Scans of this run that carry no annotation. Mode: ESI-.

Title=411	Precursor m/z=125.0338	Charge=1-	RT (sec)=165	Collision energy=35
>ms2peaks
54.7840, 4%
57.7328, 4%
62.1827, 6%
73.4730, 4%
79.3171, 4%
85.2810, 4%
92.7588, 5%
95.0958, 4%
96.9582, 7%
125.0338, 100%

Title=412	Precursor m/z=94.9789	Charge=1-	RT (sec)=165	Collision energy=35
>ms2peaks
76.9683, 100%
94.9789, 84%

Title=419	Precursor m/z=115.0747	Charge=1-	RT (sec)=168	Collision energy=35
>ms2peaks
60.9136, 2%
68.9939, 4%
71.0122, 41%
71.0485, 19%
97.0277, 2%
115.0747, 100%

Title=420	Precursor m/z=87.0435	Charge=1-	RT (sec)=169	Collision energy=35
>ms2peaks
66.0517, 1%
81.8909, 2%
87.0435, 100%

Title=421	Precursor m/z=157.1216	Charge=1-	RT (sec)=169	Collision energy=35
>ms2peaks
86.0594, 4%
90.9697, 11%
97.0640, 3%
112.0386, 3%
113.0590, 12%
114.0543, 2%
116.0698, 6%
157.1217, 100%

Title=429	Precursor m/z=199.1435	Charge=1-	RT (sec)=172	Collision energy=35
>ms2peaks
57.9740, 8%
58.9922, 21%
68.9941, 24%
128.9951, 88%
129.9986, 3%
137.0956, 2%
146.9862, 12%
166.9904, 4%
181.1329, 100%
182.1364, 3%
199.1433, 3%

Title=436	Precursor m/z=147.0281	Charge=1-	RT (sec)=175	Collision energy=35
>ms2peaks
85.0274, 39%
87.0071, 89%
147.0277, 100%

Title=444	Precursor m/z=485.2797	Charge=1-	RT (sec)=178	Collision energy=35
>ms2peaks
53.9184, 1%
53.9213, 5%
469.2536, 1%
485.2798, 100%

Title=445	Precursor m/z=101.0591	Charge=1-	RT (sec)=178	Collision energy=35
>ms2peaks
56.9942, 71%
60.9915, 44%
61.9869, 2%
71.9768, 1%
73.0277, 3%
99.0411, 4%
101.0590, 100%

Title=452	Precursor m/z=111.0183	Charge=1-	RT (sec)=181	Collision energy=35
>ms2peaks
56.9401, 2%
60.0502, 2%
67.0285, 2%
83.0121, 6%
111.0182, 100%

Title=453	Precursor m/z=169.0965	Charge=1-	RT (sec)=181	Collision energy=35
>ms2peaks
68.0126, 2%
71.0122, 9%
82.0283, 2%
96.9584, 6%
106.1438, 2%
125.0951, 10%
150.9872, 10%
169.0966, 100%

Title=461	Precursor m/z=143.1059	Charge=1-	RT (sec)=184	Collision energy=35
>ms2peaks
64.0220, 1%
74.0232, 1%
78.9983, 3%
99.0431, 4%
99.9239, 3%
100.0208, 4%
100.0387, 2%
100.0651, 1%
143.1058, 100%

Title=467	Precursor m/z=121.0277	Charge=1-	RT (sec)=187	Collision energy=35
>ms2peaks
55.0168, 1%
79.9556, 2%
93.0329, 13%
121.0277, 100%

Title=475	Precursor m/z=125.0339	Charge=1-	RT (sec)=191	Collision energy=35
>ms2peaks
52.5371, 14%
68.6117, 17%
73.9867, 15%
99.2026, 17%
114.5175, 14%
125.0338, 100%

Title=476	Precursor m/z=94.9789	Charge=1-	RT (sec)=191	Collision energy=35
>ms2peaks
76.9683, 100%
94.9788, 84%

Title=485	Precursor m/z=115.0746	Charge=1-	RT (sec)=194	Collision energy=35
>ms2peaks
59.0122, 2%
68.9941, 5%
71.0122, 39%
71.0486, 31%
97.0275, 4%
98.0229, 2%
115.0746, 100%

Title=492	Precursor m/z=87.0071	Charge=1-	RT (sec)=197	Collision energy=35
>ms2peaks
77.6797, 6%
87.0070, 100%

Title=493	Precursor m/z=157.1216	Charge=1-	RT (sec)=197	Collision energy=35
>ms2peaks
86.0594, 6%
90.9693, 9%
112.0389, 4%
113.0590, 13%
114.0539, 3%
116.0695, 3%
157.1216, 100%

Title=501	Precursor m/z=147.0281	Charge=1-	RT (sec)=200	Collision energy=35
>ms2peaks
59.0123, 44%
61.9866, 30%
85.0278, 27%
87.0071, 42%
101.0593, 26%
147.0283, 100%

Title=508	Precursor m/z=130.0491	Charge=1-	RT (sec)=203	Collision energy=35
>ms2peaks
88.0175, 2%
88.0387, 100%
89.0418, 4%
130.0490, 10%

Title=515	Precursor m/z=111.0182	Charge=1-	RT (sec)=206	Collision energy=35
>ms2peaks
51.0279, 2%
65.0560, 2%
83.0122, 12%
102.1277, 2%
111.0183, 100%

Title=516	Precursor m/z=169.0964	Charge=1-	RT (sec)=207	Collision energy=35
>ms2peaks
71.0123, 6%
123.0542, 7%
125.0953, 8%
134.8272, 4%
142.1225, 5%
150.9876, 6%
151.0494, 5%
169.0964, 100%

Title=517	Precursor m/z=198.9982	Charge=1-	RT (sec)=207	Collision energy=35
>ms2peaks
58.9923, 21%
68.9941, 26%
128.9950, 100%
137.0952, 3%
146.9859, 13%
155.1069, 2%
181.1330, 39%

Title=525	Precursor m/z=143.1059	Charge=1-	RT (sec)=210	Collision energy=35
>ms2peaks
72.0074, 4%
78.9984, 1%
91.1149, 1%
99.0431, 3%
99.0801, 1%
99.9237, 2%
100.0020, 2%
100.0210, 2%
100.0388, 2%
100.0748, 3%
102.0540, 2%
103.1255, 1%
123.1185, 1%
143.1059, 100%

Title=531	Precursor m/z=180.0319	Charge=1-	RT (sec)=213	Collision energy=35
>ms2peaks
51.0161, 8%
62.9626, 54%
72.9916, 10%
74.9922, 9%
79.9556, 11%
91.0464, 7%
91.9973, 8%
108.0440, 17%
119.0482, 28%
121.8325, 8%
135.0431, 29%
151.0150, 100%
163.0386, 33%
172.1071, 8%

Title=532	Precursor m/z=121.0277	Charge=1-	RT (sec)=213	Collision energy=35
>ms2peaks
54.0184, 2%
65.9357, 2%
79.9557, 2%
93.0329, 15%
121.0277, 100%

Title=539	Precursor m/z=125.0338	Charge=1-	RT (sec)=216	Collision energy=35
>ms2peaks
71.1401, 38%
80.6259, 41%
84.2240, 40%
107.8237, 41%
125.0337, 100%

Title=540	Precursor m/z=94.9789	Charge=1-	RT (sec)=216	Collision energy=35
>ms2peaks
76.9683, 100%
94.9789, 83%

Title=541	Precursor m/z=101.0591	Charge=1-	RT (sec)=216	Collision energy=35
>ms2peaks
56.9942, 78%
60.9915, 44%
73.0279, 4%
99.0410, 5%
101.0590, 100%

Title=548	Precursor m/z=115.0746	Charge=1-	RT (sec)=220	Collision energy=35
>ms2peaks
68.9939, 5%
71.0122, 56%
71.0486, 15%
97.0278, 4%
115.0747, 100%

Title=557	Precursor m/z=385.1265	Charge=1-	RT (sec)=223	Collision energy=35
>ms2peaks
79.9555, 4%
166.0161, 100%

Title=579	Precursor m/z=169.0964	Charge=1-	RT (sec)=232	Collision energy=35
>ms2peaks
62.9705, 3%
71.0123, 10%
81.9515, 14%
108.9748, 5%
123.0547, 4%
125.0951, 10%
142.1222, 5%
151.0497, 7%
169.0963, 100%

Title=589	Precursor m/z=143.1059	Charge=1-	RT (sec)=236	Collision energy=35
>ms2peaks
71.0119, 2%
72.0076, 3%
72.0436, 1%
78.9982, 4%
99.0433, 6%
99.0796, 2%
99.9238, 2%
100.0749, 4%
102.0545, 3%
122.0935, 1%
143.1059, 100%

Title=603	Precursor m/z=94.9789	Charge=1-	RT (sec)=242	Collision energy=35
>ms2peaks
76.9683, 100%
94.9788, 82%

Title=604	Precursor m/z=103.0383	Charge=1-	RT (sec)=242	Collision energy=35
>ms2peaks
57.0330, 7%
59.0123, 30%
60.0074, 5%
73.0278, 100%
103.0383, 32%

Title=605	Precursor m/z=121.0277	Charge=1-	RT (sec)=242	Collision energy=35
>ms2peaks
59.7912, 3%
61.2105, 3%
63.6275, 3%
73.5551, 3%
81.6261, 3%
93.0329, 18%
105.3423, 3%
121.0276, 100%

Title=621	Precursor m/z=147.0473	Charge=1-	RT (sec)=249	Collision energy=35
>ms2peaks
59.0123, 92%
71.0120, 34%
75.0070, 40%
85.0278, 79%
87.0071, 100%
102.0191, 29%
103.9179, 29%
120.0649, 76%
147.0456, 59%

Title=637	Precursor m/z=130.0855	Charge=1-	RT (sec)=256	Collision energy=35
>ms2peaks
58.0282, 1%
87.0432, 1%
88.0387, 6%
130.0855, 100%

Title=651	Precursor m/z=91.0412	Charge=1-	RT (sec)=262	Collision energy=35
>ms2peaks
58.0045, 14%
59.0123, 100%
71.0122, 13%
72.9915, 25%
73.0189, 27%
74.0222, 18%
74.9891, 66%
75.9605, 5%
89.0139, 24%
89.0229, 17%

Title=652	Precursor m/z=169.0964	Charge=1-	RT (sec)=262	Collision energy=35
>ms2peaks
68.0630, 3%
71.0120, 9%
79.9557, 8%
81.9511, 4%
94.9791, 22%
95.0320, 2%
106.0474, 3%
125.0952, 7%
125.9946, 3%
130.0852, 11%
140.0696, 3%
151.0052, 4%
169.0964, 100%

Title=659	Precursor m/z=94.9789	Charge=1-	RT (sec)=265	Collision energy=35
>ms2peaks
76.9683, 100%
94.9788, 77%

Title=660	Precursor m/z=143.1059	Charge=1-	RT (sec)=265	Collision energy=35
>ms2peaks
50.0208, 1%
78.9983, 3%
83.0485, 2%
91.9631, 1%
99.0433, 5%
99.9242, 2%
143.1058, 100%

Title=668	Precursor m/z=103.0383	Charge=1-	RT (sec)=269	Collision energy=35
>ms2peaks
57.0331, 5%
59.0123, 11%
59.0235, 18%
60.0075, 7%
73.0278, 100%
103.0382, 19%

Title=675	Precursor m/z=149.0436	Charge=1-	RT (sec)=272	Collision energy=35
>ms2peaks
63.9521, 22%
75.0071, 96%
97.8631, 22%
128.9560, 24%
134.0357, 27%
149.0437, 100%

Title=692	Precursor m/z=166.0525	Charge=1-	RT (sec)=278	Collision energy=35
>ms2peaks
68.9940, 4%
79.9556, 34%
80.9634, 4%
106.9789, 1%
166.0524, 100%

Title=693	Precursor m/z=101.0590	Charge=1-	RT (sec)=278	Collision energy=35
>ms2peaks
56.9942, 79%
60.9915, 46%
61.9867, 10%
73.0277, 5%
99.0407, 4%
101.0590, 100%

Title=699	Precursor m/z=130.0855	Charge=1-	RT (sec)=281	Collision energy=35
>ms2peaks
130.0405, 4%
130.0652, 1%
130.0855, 100%
130.1218, 1%

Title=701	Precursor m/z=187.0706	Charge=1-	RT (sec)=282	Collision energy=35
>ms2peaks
58.0283, 33%
83.0594, 3%
101.0705, 11%
115.0189, 6%
125.0702, 100%
125.0957, 3%
127.0495, 81%
128.0334, 14%
143.0696, 4%
143.0808, 9%
145.0601, 85%
148.0425, 2%
169.0600, 20%
187.0710, 30%

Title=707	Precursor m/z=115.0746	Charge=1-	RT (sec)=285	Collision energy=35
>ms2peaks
59.0121, 4%
59.9838, 14%
68.9940, 9%
71.0122, 54%
71.0486, 8%
74.0231, 40%
98.0231, 11%
115.0746, 100%

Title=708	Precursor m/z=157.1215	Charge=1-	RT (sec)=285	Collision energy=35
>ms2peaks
52.9710, 2%
59.0123, 21%
85.0641, 2%
90.9695, 5%
112.0216, 17%
113.0251, 28%
113.0589, 10%
114.0281, 8%
134.0213, 4%
157.1216, 100%

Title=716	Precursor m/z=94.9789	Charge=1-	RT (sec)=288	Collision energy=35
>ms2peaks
76.9684, 100%
94.9789, 76%

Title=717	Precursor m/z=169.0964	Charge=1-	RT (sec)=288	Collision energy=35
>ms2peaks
51.9487, 2%
71.0120, 8%
81.9511, 3%
94.9790, 9%
125.0952, 8%
127.0494, 3%
130.0851, 3%
142.1219, 3%
169.0965, 100%

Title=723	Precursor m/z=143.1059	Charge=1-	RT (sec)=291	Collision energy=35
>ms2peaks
72.0438, 6%
78.9984, 2%
82.0281, 100%
99.0435, 3%
126.0179, 63%
143.1059, 64%

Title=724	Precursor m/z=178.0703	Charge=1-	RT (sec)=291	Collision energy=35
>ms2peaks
59.9836, 2%
60.9915, 100%
116.0699, 6%

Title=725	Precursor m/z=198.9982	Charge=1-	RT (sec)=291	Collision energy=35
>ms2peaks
58.9923, 21%
62.9625, 21%
68.9941, 25%
70.0282, 3%
80.9729, 5%
128.9950, 100%
130.9906, 2%
146.9857, 15%
155.1067, 2%
180.9416, 2%
181.1336, 3%

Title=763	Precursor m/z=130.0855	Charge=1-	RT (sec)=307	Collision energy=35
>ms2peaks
58.0364, 1%
68.0204, 1%
86.0591, 1%
87.0432, 1%
112.0387, 1%
130.0855, 100%

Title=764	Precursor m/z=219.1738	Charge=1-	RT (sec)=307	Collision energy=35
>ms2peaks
131.0440, 1%
219.1740, 100%

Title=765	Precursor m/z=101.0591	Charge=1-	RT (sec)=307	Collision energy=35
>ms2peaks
56.9942, 78%
60.9915, 46%
73.0277, 6%
99.0412, 4%
101.0590, 100%

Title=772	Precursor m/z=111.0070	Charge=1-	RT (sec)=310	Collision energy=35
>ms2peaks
55.5298, 5%
56.7402, 6%
63.1282, 6%
68.9941, 100%
84.4490, 7%
85.0278, 8%
86.9765, 7%
91.2401, 9%

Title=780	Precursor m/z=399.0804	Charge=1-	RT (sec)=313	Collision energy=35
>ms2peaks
62.9625, 15%
80.9729, 3%
199.0359, 100%

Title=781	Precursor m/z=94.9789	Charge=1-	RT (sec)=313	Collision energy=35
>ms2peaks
76.9683, 100%
94.9788, 71%

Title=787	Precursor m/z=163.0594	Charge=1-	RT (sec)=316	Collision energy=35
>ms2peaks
57.0330, 4%
59.0125, 9%
71.0122, 34%
73.0279, 8%
83.0121, 11%
85.0279, 12%
89.0228, 5%
96.9647, 7%
101.0226, 100%
113.0226, 33%
131.0335, 8%
135.9436, 3%
147.0437, 5%
163.0593, 58%

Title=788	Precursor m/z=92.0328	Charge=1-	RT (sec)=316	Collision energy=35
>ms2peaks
62.9881, 1%
73.0099, 2%
74.0224, 2%
75.9888, 2%
84.0399, 2%
90.0174, 2%
92.0328, 100%

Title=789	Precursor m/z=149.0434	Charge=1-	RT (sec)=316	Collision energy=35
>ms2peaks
56.9209, 27%
65.9499, 24%
79.9554, 49%
106.9793, 44%
108.0185, 100%
126.0887, 33%
136.0155, 34%
141.1683, 31%

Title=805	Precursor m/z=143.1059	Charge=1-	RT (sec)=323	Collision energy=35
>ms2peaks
71.0484, 1%
72.0073, 1%
73.0278, 2%
78.9983, 4%
82.0282, 10%
99.0433, 5%
99.8858, 1%
126.0179, 3%
143.1059, 100%

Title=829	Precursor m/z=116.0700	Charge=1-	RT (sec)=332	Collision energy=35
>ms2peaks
59.0123, 5%
60.9914, 2%
71.0123, 1%
72.9913, 1%
73.0279, 2%
116.0700, 100%

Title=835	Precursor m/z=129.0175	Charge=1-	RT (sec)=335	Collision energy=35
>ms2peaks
55.0173, 5%
57.0331, 38%
58.9923, 15%
67.0173, 100%
68.9941, 14%
73.0282, 2%
83.0120, 8%
85.0276, 14%
99.0074, 3%
129.0173, 9%

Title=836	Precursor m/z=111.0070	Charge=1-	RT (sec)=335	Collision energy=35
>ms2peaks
53.6101, 6%
66.1909, 5%
67.2486, 6%
67.4272, 6%
68.9941, 100%
80.5887, 6%
81.4679, 6%
91.2408, 7%
91.8753, 6%
101.9222, 7%
103.4091, 6%

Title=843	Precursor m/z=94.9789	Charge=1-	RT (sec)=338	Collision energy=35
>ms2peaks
76.9683, 100%
94.9788, 71%

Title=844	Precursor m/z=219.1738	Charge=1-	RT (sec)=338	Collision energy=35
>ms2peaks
219.0755, 1%
219.1307, 1%
219.1739, 100%
219.2613, 1%

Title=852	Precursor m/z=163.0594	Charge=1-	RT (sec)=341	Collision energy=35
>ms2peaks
59.0123, 9%
71.0122, 36%
73.0279, 9%
83.0121, 13%
85.0278, 14%
89.0226, 6%
96.9645, 4%
97.0278, 3%
100.9964, 2%
101.0226, 100%
113.0227, 30%
115.0380, 2%
131.0330, 11%
163.0594, 58%

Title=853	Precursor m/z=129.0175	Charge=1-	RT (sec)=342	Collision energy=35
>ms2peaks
50.9381, 7%
70.0283, 20%
85.0641, 13%
87.0433, 36%
88.0387, 100%
88.9067, 9%
102.0182, 17%

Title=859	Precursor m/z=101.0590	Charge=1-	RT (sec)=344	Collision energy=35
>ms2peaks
56.9942, 84%
60.9915, 47%
71.0122, 2%
73.0279, 4%
99.0409, 4%
101.0590, 100%

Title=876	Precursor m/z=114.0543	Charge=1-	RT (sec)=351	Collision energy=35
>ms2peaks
66.0331, 2%
71.0121, 2%
86.0230, 1%
114.0543, 100%

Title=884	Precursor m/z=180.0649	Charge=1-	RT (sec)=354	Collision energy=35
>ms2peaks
72.0074, 30%
74.0230, 3%
93.0328, 22%
106.0403, 3%
107.0481, 2%
119.0484, 67%
120.0516, 3%
163.0382, 100%
164.0415, 4%
180.0648, 91%

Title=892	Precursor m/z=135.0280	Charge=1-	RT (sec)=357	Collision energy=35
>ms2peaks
59.0123, 4%
71.0122, 3%
72.9914, 13%
75.0071, 100%
76.0104, 4%
89.0227, 4%
117.0176, 10%
135.0280, 70%

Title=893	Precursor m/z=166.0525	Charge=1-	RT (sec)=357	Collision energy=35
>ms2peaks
68.9941, 4%
79.9556, 35%
80.9635, 3%
124.0060, 1%
166.0525, 100%

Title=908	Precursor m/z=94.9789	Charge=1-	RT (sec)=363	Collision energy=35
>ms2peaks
76.9683, 100%
94.9789, 75%

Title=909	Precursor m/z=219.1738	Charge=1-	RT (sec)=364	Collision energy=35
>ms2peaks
135.0280, 1%
219.1740, 100%

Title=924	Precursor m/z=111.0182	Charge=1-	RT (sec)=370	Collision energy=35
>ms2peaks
58.8999, 7%
58.9719, 6%
66.0332, 25%
68.9941, 100%
72.9915, 13%
85.0277, 21%
86.0231, 10%

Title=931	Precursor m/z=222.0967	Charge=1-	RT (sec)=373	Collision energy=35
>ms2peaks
57.0331, 8%
59.0123, 10%
59.9837, 8%
60.9915, 100%
71.0122, 12%
73.0278, 34%
83.0124, 3%
87.0071, 7%
101.0226, 32%
130.0492, 9%

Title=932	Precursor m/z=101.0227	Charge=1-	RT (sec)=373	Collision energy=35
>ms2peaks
55.0177, 2%
56.9942, 100%
57.0330, 5%
59.0122, 3%
60.9915, 58%
71.0123, 3%
73.0279, 4%
83.0121, 3%
99.0410, 5%
101.0225, 3%

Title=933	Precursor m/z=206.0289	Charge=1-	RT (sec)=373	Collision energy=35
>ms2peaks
60.9915, 5%
74.0231, 2%
88.0023, 100%
166.0527, 20%

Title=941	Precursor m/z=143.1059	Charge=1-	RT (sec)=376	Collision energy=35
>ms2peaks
71.0121, 3%
78.9984, 4%
80.9151, 14%
82.0279, 3%
83.0482, 2%
88.0382, 3%
99.0432, 6%
99.0796, 2%
100.0386, 2%
114.0179, 3%
124.9865, 5%
143.1059, 100%

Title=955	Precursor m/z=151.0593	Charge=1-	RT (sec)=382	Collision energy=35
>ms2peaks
56.9943, 23%
71.0124, 68%
78.9576, 100%
122.0363, 70%

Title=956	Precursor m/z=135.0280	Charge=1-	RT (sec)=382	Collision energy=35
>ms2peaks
59.0123, 6%
71.0123, 4%
72.9914, 16%
75.0071, 100%
89.0227, 11%
117.0174, 5%
135.0281, 67%

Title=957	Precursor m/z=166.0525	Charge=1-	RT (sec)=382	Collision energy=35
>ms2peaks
68.9941, 5%
79.9556, 36%
80.9635, 3%
96.0186, 1%
124.0134, 7%
166.0525, 100%

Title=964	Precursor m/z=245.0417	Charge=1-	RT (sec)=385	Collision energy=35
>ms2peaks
78.9573, 35%
96.9679, 2%
152.9941, 100%
171.0046, 48%
245.0416, 45%

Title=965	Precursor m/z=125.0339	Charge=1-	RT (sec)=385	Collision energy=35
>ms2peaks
54.0632, 12%
81.0440, 100%
125.0341, 25%

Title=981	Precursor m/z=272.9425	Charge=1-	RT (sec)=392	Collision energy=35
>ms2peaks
80.9151, 100%

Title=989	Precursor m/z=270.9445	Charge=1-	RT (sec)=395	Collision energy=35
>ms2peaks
78.9172, 100%

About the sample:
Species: Mus musculus
Acquired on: Thermo Q Exactive Orbitrap
Preparation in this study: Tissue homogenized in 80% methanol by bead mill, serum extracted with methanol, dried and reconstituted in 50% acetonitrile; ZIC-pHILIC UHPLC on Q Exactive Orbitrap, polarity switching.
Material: fetal brain
Treatment: 13C-glucose infusion of dam for 3 hours
Genotype: Akita diabetic dam
Time: embryonic day 18
Health: diabetic pregnancy (hyperglycemic)
Dataset: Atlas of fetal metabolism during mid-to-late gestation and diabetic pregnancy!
